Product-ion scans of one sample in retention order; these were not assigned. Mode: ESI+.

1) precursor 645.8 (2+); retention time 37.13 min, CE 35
- 861.2;999
- 1088.4;907
- 601.6;853
- 960.3;575
- 494.8;561
- 592.3;382
- 637.1;376
- 430.3;362
- 787.1;330
- 862.5;318
- 593.0;316
- 1089.4;256
- 515.1;234
- 803.4;218
- 899.5;215
- 496.6;196
- 228.0;190
- 1028.7;152
- 942.3;150
- 751.7;144
- 961.4;144
- 550.7;140
- 495.5;130
- 1074.5;127
- 331.3;126
- 688.3;125
- 341.3;113
- 505.9;110

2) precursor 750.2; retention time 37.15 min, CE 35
- 737.7;999
- 705.9;594
- 356.5;588
- 714.3;559
- 570.1;544
- 679.5;516
- 498.0;455
- 561.2;453
- 586.9;416
- 583.2;379
- 292.4;375
- 724.8;372
- 473.3;260
- 549.8;260
- 731.7;260
- 618.4;256
- 326.2;238
- 659.1;215
- 493.0;215
- 560.0;188
- 596.6;186
- 528.4;178
- 499.0;164
- 339.0;163
- 616.3;141
- 597.7;140
- 544.6;133
- 682.7;127

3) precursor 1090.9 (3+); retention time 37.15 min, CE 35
- 904.4;999
- 1183.9;588
- 1184.6;404
- 1175.3;365
- 1003.5;273
- 1330.0;241
- 1134.8;218
- 1042.1;207
- 607.3;206
- 1268.3;198
- 1498.3;172
- 905.5;163
- 1019.6;155
- 1070.2;150
- 1447.4;137
- 1126.0;135
- 1061.1;122
- 1233.6;118
- 969.1;118
- 1333.0;115
- 944.6;108
- 1170.1;99
- 1068.0;92
- 1383.2;90
- 757.6;88
- 1497.5;78
- 1010.5;76
- 1036.1;76

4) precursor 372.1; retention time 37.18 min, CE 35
- 354.2;999
- 211.1;865
- 327.1;835
- 363.8;626
- 349.7;575
- 336.0;569
- 344.1;420
- 328.1;357
- 326.2;313
- 337.2;307
- 272.9;307
- 309.4;304
- 201.5;275
- 196.7;274
- 177.1;256
- 339.1;252
- 291.3;202
- 290.2;164
- 129.9;153
- 355.0;146
- 259.0;144
- 132.9;143
- 324.3;143
- 348.7;137
- 251.5;131
- 282.1;126
- 226.1;120
- 230.1;120

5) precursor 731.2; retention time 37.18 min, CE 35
- 377.1;999
- 663.6;52

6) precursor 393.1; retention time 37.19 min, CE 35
- 300.1;999
- 375.2;944
- 148.9;384
- 374.3;379
- 361.1;220
- 347.2;183
- 216.1;158
- 333.0;116
- 336.5;98
- 150.0;90
- 325.3;85
- 329.0;82
- 154.9;81
- 376.3;81
- 349.0;72
- 166.0;71
- 167.0;65
- 277.1;65
- 343.3;62
- 279.8;60
- 278.9;58
- 378.5;56
- 310.9;55
- 306.1;54
- 261.9;53
- 147.1;52
- 296.6;49
- 384.8;47

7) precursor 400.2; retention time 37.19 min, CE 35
- 354.9;999
- 163.0;72

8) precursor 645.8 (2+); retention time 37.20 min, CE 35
- 861.3;999
- 601.6;912
- 592.5;789
- 1088.4;514
- 495.1;346
- 430.3;299
- 960.5;261
- 1089.4;251
- 587.6;242
- 769.3;195
- 550.6;181
- 803.4;179
- 787.4;173
- 559.5;149
- 331.3;148
- 505.8;140
- 600.6;133
- 899.5;124
- 862.4;115
- 909.9;104
- 658.4;96
- 688.1;93
- 942.4;91
- 961.4;90
- 617.6;89
- 203.1;88
- 627.4;87
- 583.9;86

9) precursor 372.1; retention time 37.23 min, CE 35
- 354.3;999
- 327.2;536
- 336.9;263
- 336.1;261
- 296.9;209
- 309.3;191
- 198.0;181
- 130.8;150
- 340.2;148
- 227.9;142
- 328.1;138
- 344.1;137
- 204.3;114
- 331.3;106
- 162.9;103
- 207.1;100
- 355.1;98
- 232.2;97
- 233.1;80
- 310.2;78
- 260.4;75
- 192.0;69
- 241.1;66
- 177.2;60

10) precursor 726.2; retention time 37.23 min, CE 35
- 715.8;999
- 485.4;979
- 548.9;749
- 702.5;564
- 645.2;483
- 355.1;437
- 703.5;417
- 313.9;333
- 624.4;331
- 707.6;311
- 484.3;295
- 659.7;292
- 592.5;284
- 513.4;269
- 277.1;239
- 529.4;223
- 419.3;208
- 651.9;207
- 280.2;202
- 303.0;184
- 460.3;179
- 553.2;169
- 709.3;153
- 373.2;122
- 595.3;114
- 650.4;93
- 481.6;91
- 678.3;91

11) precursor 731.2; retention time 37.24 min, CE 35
- 377.1;999

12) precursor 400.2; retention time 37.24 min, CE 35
- 354.9;999
- 162.9;86

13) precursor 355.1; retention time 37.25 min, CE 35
- 162.9;999
- 164.9;682
- 163.9;444

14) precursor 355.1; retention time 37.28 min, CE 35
- 162.9;999

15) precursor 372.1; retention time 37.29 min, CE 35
- 354.2;999
- 191.0;372
- 330.9;368
- 355.0;306
- 245.0;270
- 223.5;255
- 330.0;195
- 345.2;188
- 327.5;166
- 255.0;158
- 140.8;127
- 280.2;120
- 284.0;82
- 353.4;74

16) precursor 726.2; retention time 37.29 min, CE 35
- 700.4;999
- 710.9;577
- 558.3;462
- 532.1;439
- 707.3;434
- 607.8;395
- 640.4;311
- 506.4;285
- 460.3;278
- 478.0;262
- 464.5;221
- 564.2;215
- 533.2;208
- 598.4;191
- 437.3;187
- 260.9;173
- 620.4;172
- 661.8;156
- 579.6;152
- 708.3;152
- 689.4;145
- 709.0;130
- 525.6;124
- 203.3;123
- 298.1;110
- 297.0;95
- 610.6;93
- 590.2;75

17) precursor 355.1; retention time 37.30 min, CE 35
- 162.9;999
- 164.9;740
- 163.9;528
- 144.9;45

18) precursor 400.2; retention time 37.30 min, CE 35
- 354.9;999
- 163.0;91

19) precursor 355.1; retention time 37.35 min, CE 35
- 162.9;999

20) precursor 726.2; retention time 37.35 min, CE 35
- 709.0;999
- 516.7;941
- 710.7;539
- 577.3;364
- 460.3;319
- 707.4;271
- 548.1;257
- 634.9;237
- 698.5;232
- 597.4;184
- 399.2;175
- 638.1;156
- 549.4;150
- 357.1;132
- 544.0;130
- 690.3;122
- 258.0;105
- 329.2;102
- 351.4;92
- 241.3;89
- 309.2;85
- 626.2;85
- 274.3;60
- 605.4;56
- 316.3;52
- 627.0;48

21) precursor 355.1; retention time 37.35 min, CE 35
- 163.0;999
- 164.9;702
- 163.9;478
- 144.8;46

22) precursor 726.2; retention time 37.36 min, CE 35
- 708.4;999
- 629.9;863
- 629.0;800
- 593.4;527
- 688.0;494
- 709.1;449
- 692.2;428
- 551.0;424
- 662.9;372
- 471.5;360
- 652.2;350
- 700.7;345
- 706.5;323
- 611.2;313
- 360.8;287
- 563.2;265
- 498.4;259
- 585.4;217
- 579.5;211
- 355.3;196
- 559.2;194
- 594.4;178
- 552.8;156
- 612.4;153
- 641.2;126
- 549.4;113
- 665.1;112
- 526.5;104

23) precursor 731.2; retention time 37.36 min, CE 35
- 377.1;999
- 553.3;122

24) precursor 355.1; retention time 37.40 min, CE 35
- 162.9;999

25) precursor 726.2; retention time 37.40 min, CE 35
- 667.1;999
- 535.2;691
- 611.3;679
- 429.3;636
- 710.1;554
- 569.2;428
- 492.1;427
- 453.2;401
- 588.6;393
- 525.9;388
- 655.4;381
- 339.0;358
- 542.2;327
- 424.6;308
- 494.4;307
- 597.2;304
- 645.3;298
- 718.1;293
- 691.0;273
- 640.2;253
- 545.0;231
- 698.8;223
- 548.3;222
- 479.2;221
- 265.1;212
- 708.0;196
- 709.2;189
- 598.6;180

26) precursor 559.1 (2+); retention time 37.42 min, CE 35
- 763.0;999
- 762.0;214
- 162.9;190
- 354.9;177
- 761.2;150
- 571.1;48
- 541.0;43
- 954.7;41

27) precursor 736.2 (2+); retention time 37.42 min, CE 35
- 714.1;999
- 514.9;657
- 1006.6;619
- 639.9;616
- 560.6;515
- 543.1;478
- 863.6;447
- 717.5;393
- 701.2;384
- 894.8;381
- 533.1;378
- 689.0;365
- 1051.0;365
- 341.1;356
- 692.6;336
- 381.1;328
- 505.0;324
- 759.7;280
- 295.1;270
- 373.2;255
- 718.2;250
- 532.4;232
- 682.2;216
- 855.6;215
- 628.8;212
- 956.6;211
- 508.1;206
- 323.1;202

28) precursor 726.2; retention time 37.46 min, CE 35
- 678.7;999
- 613.3;406
- 708.1;242
- 550.3;224
- 677.6;218
- 708.9;208
- 514.4;170
- 460.1;165
- 603.3;149
- 681.0;138
- 553.3;135
- 659.4;135
- 412.0;132
- 551.1;129
- 324.4;123
- 498.5;120
- 691.4;119
- 585.4;104
- 709.6;88
- 672.5;86
- 515.4;82
- 598.1;81
- 479.1;80
- 316.7;75
- 528.6;69
- 392.1;60
- 549.5;59
- 314.2;53

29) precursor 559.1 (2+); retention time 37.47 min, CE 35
- 763.0;999
- 762.1;327
- 163.0;187
- 355.0;173
- 761.0;92
- 541.1;47

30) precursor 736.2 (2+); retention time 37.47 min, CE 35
- 515.0;999
- 718.5;597
- 555.2;532
- 673.7;472
- 605.2;454
- 712.3;437
- 701.3;407
- 689.4;405
- 516.4;348
- 384.2;327
- 684.6;297
- 693.0;290
- 544.2;234
- 378.0;205
- 875.4;194
- 800.0;184
- 716.4;180
- 603.4;179
- 630.1;174
- 578.9;169
- 558.6;167
- 355.1;163
- 517.2;153
- 470.0;147
- 690.0;144
- 914.5;144
- 278.1;122
- 464.4;116

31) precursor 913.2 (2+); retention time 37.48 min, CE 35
- 837.3;999
- 762.6;535
- 471.3;360
- 1066.8;346
- 763.3;317
- 780.3;292
- 1385.7;253
- 828.4;244
- 759.3;232
- 880.8;226
- 1453.6;226
- 684.3;180
- 647.4;174
- 997.6;140
- 807.9;123
- 892.8;105
- 661.5;89
- 702.2;84

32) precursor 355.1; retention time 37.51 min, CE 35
- 163.9;999
- 162.9;741

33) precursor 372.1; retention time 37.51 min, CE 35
- 363.8;999
- 355.0;967
- 324.4;464
- 252.0;393
- 337.3;283
- 279.9;268
- 197.1;204
- 271.4;194
- 162.9;179
- 329.5;177
- 308.5;143
- 291.1;138
- 283.9;119
- 331.0;113
- 213.2;107
- 343.5;107
- 116.9;95
- 247.0;89
- 287.1;79
- 269.3;77
- 229.3;71
- 144.9;65
- 192.1;53
- 217.0;53

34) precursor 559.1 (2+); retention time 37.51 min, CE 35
- 763.0;999
- 762.2;407
- 162.9;215
- 354.9;198
- 761.1;141
- 541.0;58
- 764.1;45
- 953.7;44
- 571.1;40

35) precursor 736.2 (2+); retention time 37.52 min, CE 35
- 555.1;999
- 899.7;846
- 379.0;778
- 701.0;763
- 617.7;762
- 515.9;657
- 718.2;619
- 323.1;609
- 747.1;597
- 822.2;576
- 532.6;500
- 680.2;478
- 543.2;432
- 718.9;387
- 543.9;386
- 313.2;380
- 642.5;359
- 752.5;312
- 509.0;282
- 335.2;271
- 607.3;258
- 379.7;254
- 551.5;245
- 1114.7;238
- 661.0;238
- 1113.8;230
- 538.2;224
- 604.4;223

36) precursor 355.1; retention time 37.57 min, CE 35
- 163.9;999
- 162.9;841
- 145.0;49
- 146.0;42

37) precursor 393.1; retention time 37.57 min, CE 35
- 300.2;999
- 375.3;631
- 374.5;434
- 347.1;426
- 216.0;350
- 148.9;260
- 343.1;184
- 361.1;180
- 150.0;172
- 333.2;139
- 279.1;116
- 154.9;95
- 166.9;87
- 302.3;85
- 276.9;73
- 305.0;70
- 372.4;64
- 311.0;62
- 219.0;57
- 357.2;55
- 287.2;53
- 330.9;51
- 317.8;43
- 238.8;42
- 337.1;41
- 328.7;41

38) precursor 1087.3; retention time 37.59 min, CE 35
- 732.9;999
- 894.9;210
- 924.8;184
- 687.0;103
- 535.1;89
- 541.1;70
- 553.0;60
- 379.1;47
- 558.8;43

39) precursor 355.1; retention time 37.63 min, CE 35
- 164.0;999
- 162.9;806

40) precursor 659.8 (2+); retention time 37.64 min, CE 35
- 458.4;999
- 861.3;722
- 831.5;251
- 508.8;203
- 573.5;191
- 559.1;185
- 564.6;181
- 459.4;178
- 862.3;168
- 702.4;122
- 359.3;83
- 832.5;80
- 650.9;72
- 688.3;69
- 615.6;53
- 617.3;49
- 1016.6;49
- 843.3;47
- 509.5;45
- 599.3;42

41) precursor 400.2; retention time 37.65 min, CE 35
- 355.0;999
- 162.9;106

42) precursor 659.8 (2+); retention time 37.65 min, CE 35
- 458.4;999
- 861.3;604
- 831.4;289
- 509.0;285
- 862.3;275
- 559.0;218
- 459.4;207
- 573.3;174
- 651.0;148
- 564.6;129
- 702.5;103
- 832.5;98
- 615.5;69
- 359.3;62
- 863.3;56
- 688.3;54
- 617.2;48
- 480.5;47

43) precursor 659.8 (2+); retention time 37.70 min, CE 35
- 458.3;999
- 861.3;618
- 831.4;336
- 508.9;247
- 862.3;177
- 573.4;138
- 702.4;133
- 459.4;111
- 558.7;107
- 832.4;98
- 564.3;89
- 559.4;79
- 650.8;66
- 617.2;57
- 480.6;54
- 359.3;54
- 688.3;52
- 615.5;46
- 565.0;45
- 1016.6;44
- 670.3;43

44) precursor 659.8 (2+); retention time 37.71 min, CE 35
- 458.4;999
- 861.3;659
- 831.5;302
- 509.0;287
- 862.3;268
- 573.5;214
- 558.9;191
- 459.4;174
- 564.6;152
- 832.4;151
- 702.4;115
- 651.2;88
- 615.5;76
- 688.3;70
- 359.2;67
- 863.4;67
- 617.3;62
- 559.6;59
- 480.5;50
- 703.4;47
- 1016.5;40

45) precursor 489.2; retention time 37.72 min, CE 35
- 309.1;999
- 327.0;915
- 471.1;396
- 297.1;372
- 342.2;168
- 229.2;130
- 161.0;102
- 445.3;102
- 260.7;99
- 179.0;96
- 458.9;90
- 480.3;76
- 203.0;72
- 468.8;70
- 424.0;60
- 435.2;56
- 136.9;55
- 358.1;52
- 420.5;49
- 332.2;45
- 399.2;44

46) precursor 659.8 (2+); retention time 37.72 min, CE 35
- 458.4;999
- 861.3;602
- 862.3;364
- 459.4;323
- 509.1;265
- 831.4;256
- 559.1;209
- 573.5;205
- 832.5;182
- 564.7;157
- 863.3;125
- 651.5;115
- 702.4;99
- 615.6;97
- 359.3;72
- 574.6;59
- 601.6;57
- 650.8;57
- 480.6;49
- 688.3;48
- 617.2;46
- 460.4;45
- 560.1;42
- 670.2;41

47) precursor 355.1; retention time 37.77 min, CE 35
- 162.9;999

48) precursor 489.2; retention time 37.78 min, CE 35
- 309.1;999
- 327.0;583
- 297.1;290
- 471.2;106
- 160.9;83
- 178.9;62
- 277.2;59

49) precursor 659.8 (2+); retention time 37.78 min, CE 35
- 458.3;999
- 861.3;778
- 831.4;369
- 509.0;277
- 573.4;239
- 559.0;235
- 862.4;181
- 564.5;181
- 459.3;133
- 702.4;129
- 651.0;118
- 832.5;115
- 615.3;64
- 617.2;63
- 688.3;62
- 1016.5;58
- 359.2;50
- 601.5;44
- 599.2;41

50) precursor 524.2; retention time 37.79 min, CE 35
- 488.8;999
- 327.0;336
- 309.1;128
- 297.2;101
- 345.0;66

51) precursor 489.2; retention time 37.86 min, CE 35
- 309.2;999
- 326.9;614
- 297.1;360
- 161.0;121
- 471.3;91
- 203.0;86
- 136.9;61
- 281.1;59
- 173.1;54
- 277.0;40

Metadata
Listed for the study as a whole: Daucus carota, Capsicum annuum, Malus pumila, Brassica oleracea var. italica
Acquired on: LTQ-FT (Thermo Fisher Scientific)
This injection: organism: Daucus carota; isolate: KDRI2022_SE62_KP003; tissue: root
Data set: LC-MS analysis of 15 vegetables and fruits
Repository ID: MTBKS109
